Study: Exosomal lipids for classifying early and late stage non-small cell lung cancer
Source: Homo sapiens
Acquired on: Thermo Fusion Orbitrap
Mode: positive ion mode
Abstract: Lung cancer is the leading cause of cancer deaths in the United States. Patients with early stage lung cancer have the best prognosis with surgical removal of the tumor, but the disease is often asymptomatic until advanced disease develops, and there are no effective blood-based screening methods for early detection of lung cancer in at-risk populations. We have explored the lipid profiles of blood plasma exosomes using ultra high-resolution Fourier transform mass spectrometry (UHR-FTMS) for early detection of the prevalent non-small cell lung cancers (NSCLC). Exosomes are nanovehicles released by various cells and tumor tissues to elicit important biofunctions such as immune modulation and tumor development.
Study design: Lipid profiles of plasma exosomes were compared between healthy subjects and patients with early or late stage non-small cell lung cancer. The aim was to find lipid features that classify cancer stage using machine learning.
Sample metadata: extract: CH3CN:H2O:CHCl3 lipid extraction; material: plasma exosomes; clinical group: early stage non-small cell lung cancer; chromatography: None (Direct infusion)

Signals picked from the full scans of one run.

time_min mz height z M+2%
4.79 271.319 7.0e4 - -
4.79 623.453 6.9e4 2 -
4.79 896.719 5.4e4 - -
4.79 645.558 5.2e4 - -
4.79 356.352 4.7e4 - -
4.79 795.727 4.1e4 - -
4.88 461.364 6.0e4 - -
4.88 446.123 5.8e4 - -
4.88 327.078 5.2e4 - -
4.88 590.401 4.8e4 - -
4.88 860.667 4.0e4 - -
4.97 802.556 4.9e4 - -
4.97 844.739 4.2e4 - -
4.97 227.164 3.7e4 - -
5.06 904.744 4.8e4 - -
5.06 759.588 3.7e4 - -
5.06 538.539 3.5e4 - -
5.15 786.601 4.7e5 - -
5.15 490.286 7.3e4 - -
5.15 476.395 5.4e4 - -
5.15 340.357 5.1e4 - -
5.15 836.616 4.8e4 - -
5.15 434.285 4.7e4 - -
5.23 373.098 6.0e4 - -
5.23 660.905 5.1e4 - -
5.32 879.812 5.7e4 - -
5.32 502.286 3.6e4 - -
5.41 902.817 4.9e5 - -
5.41 855.741 1.5e5 - -
5.41 416.249 4.6e4 - -
5.50 601.440 5.8e4 - -
5.59 422.882 6.3e4 - -
5.59 560.872 4.8e4 - -
5.59 719.854 3.7e4 - -
5.68 657.461 8.6e4 - -
5.68 704.578 6.1e4 - -
5.68 486.327 5.5e4 - -
5.68 321.315 5.4e4 - -
5.68 835.757 4.8e4 - -
5.68 681.996 4.7e4 - -
5.77 511.335 6.8e4 - -
5.77 340.348 6.7e4 - -
5.77 564.340 6.1e4 - -
5.77 593.598 5.9e4 - -
5.77 832.583 5.6e4 - -
5.77 504.302 5.5e4 - -
5.77 780.552 5.4e4 - -
5.77 613.435 5.4e4 - -
5.77 862.786 4.6e4 - -
5.77 638.572 4.5e4 - -
5.77 693.410 4.3e4 - -
5.77 731.606 4.3e4 - -
5.95 659.983 7.2e4 - -
5.95 602.338 7.0e4 - -
5.95 513.387 6.4e4 - -
5.95 742.568 6.3e4 - -
5.95 574.380 5.9e4 - -
5.95 546.876 5.6e4 - -
5.95 442.301 5.2e4 - -
5.95 274.274 5.0e4 - -
5.95 499.275 4.8e4 - -
5.95 739.651 4.8e4 - -
5.95 522.294 4.3e4 - -
5.95 283.190 4.2e4 - -
5.95 814.688 4.2e4 - -
6.13 902.817 5.5e5 - -
6.13 879.820 1.5e5 - -
6.13 418.265 7.7e4 - -
6.13 789.540 7.6e4 - -
6.13 534.312 6.8e4 - -
6.13 872.558 6.7e4 - -
6.13 460.275 6.6e4 - -
6.13 558.312 6.3e4 - -
6.13 922.786 6.2e4 - -
6.13 674.672 5.8e4 - -
6.13 446.260 5.7e4 - -
6.13 506.317 5.5e4 - -
6.13 356.352 5.5e4 - -
6.13 338.238 5.3e4 - -
6.13 546.312 5.1e4 - -
6.13 645.466 5.0e4 - -
6.13 564.499 4.9e4 - -
6.13 355.220 4.8e4 - -
6.13 458.823 4.8e4 - -
6.13 259.282 4.7e4 - -
6.13 711.548 4.4e4 - -
6.13 227.164 4.1e4 - -
6.22 388.128 4.9e4 - -
6.22 844.739 4.2e4 - -
6.22 499.905 4.1e4 - -
6.31 635.880 6.4e4 - -
6.31 492.884 6.2e4 - -
6.31 515.891 6.0e4 - -
6.40 441.298 6.4e4 - -
6.40 1214.000 6.3e4 - -
6.40 904.745 4.6e4 - -
6.58 434.285 4.6e4 - -
6.58 906.840 4.3e4 - -
6.67 786.601 5.6e5 - -
6.67 744.511 2.0e5 - -
6.67 605.357 1.2e5 - -
6.67 832.563 1.2e5 - -
6.67 824.770 8.0e4 - -
6.67 299.306 6.7e4 - -
6.67 462.291 6.4e4 - -
6.67 461.364 6.1e4 - -
6.67 916.584 6.0e4 - -
6.67 432.238 5.7e4 - -
6.67 502.850 5.6e4 - -
6.67 489.322 5.6e4 - -
6.67 442.337 5.3e4 - -
6.67 681.996 4.9e4 - -
6.67 590.401 4.6e4 - -
6.67 825.694 4.5e4 - -
6.76 530.354 6.6e4 - -
6.76 828.532 6.3e4 - -
6.76 733.557 5.7e4 - -
6.76 188.128 4.3e4 - -
6.76 478.313 4.2e4 - -
6.85 431.917 5.2e4 - -
6.85 542.327 5.1e4 - -
6.85 424.897 4.3e4 - -
6.85 703.867 4.3e4 - -
6.85 185.117 4.1e4 - -
6.85 274.274 4.0e4 - -
6.94 202.078 3.0e6 - -
6.94 682.806 4.6e4 - -
7.03 1214.199 7.6e4 - -
7.03 217.107 5.5e4 - -
7.39 434.285 5.0e4 - -
7.48 855.741 1.5e5 - -
7.48 876.589 8.7e4 - -
7.48 714.536 6.9e4 - -
7.48 566.463 6.7e4 - -
7.48 460.275 6.4e4 - -
7.48 455.249 6.4e4 - -
7.48 340.197 6.2e4 - -
7.48 833.566 6.1e4 - -
7.48 505.891 6.0e4 - -
7.48 574.380 6.0e4 - -
7.48 240.152 5.6e4 - -
7.48 514.286 5.5e4 - -
7.48 228.232 5.4e4 - -
7.48 416.249 5.3e4 - -
7.48 624.468 5.3e4 - -
7.48 496.304 5.1e4 - -
7.48 742.568 4.7e4 - -
7.48 734.570 4.7e4 - -
7.48 832.241 4.2e4 - -
7.57 623.453 5.8e4 - -
7.57 686.200 4.7e4 - -
7.75 777.123 4.9e4 - -
7.84 584.357 5.3e4 - -
7.84 601.193 4.5e4 - -
7.93 564.340 5.0e4 - -
7.93 682.806 4.5e4 - -
7.93 880.824 3.7e4 - -
8.02 580.442 5.8e4 - -
8.02 622.365 5.7e4 - -
8.02 696.438 5.4e4 - -
8.02 461.364 5.3e4 - -
8.02 255.123 5.0e4 - -
8.02 669.180 4.6e4 - -
8.02 904.745 3.5e4 - -
8.11 590.401 4.8e4 - -
8.20 902.817 5.2e5 - -
8.20 786.601 4.7e5 - -
8.20 374.238 6.5e4 - -
8.20 393.298 5.5e4 - -
8.20 323.170 4.6e4 - -
8.20 239.091 4.2e4 - -
8.20 217.107 4.1e4 - -
8.29 570.458 6.1e4 - -
8.29 506.317 5.0e4 - -
8.29 505.174 3.9e4 - -
8.38 881.757 4.8e5 - -
8.38 824.770 9.3e4 - -
8.38 906.710 7.7e4 - -
8.38 429.252 6.8e4 - -
8.38 697.529 6.0e4 - -
8.38 227.164 5.5e4 - -
8.38 207.138 5.3e4 - -
8.38 504.302 4.7e4 - -
8.38 692.625 4.6e4 - -
8.38 283.263 4.3e4 - -
8.38 852.713 4.2e4 - -
8.65 441.298 5.1e4 - -
8.65 291.195 5.1e4 - -
8.65 535.400 4.7e4 - -
8.74 309.279 4.6e4 - -
8.74 356.352 4.1e4 - -
8.92 674.672 5.0e4 - -
8.92 904.744 4.7e4 - -
9.00 881.757 5.9e5 - -
9.00 902.817 5.3e5 - -
9.00 480.838 8.4e4 - -
9.00 432.238 6.5e4 - -
9.00 267.159 6.4e4 - -
9.00 203.143 5.8e4 - -
9.00 228.232 5.2e4 - -
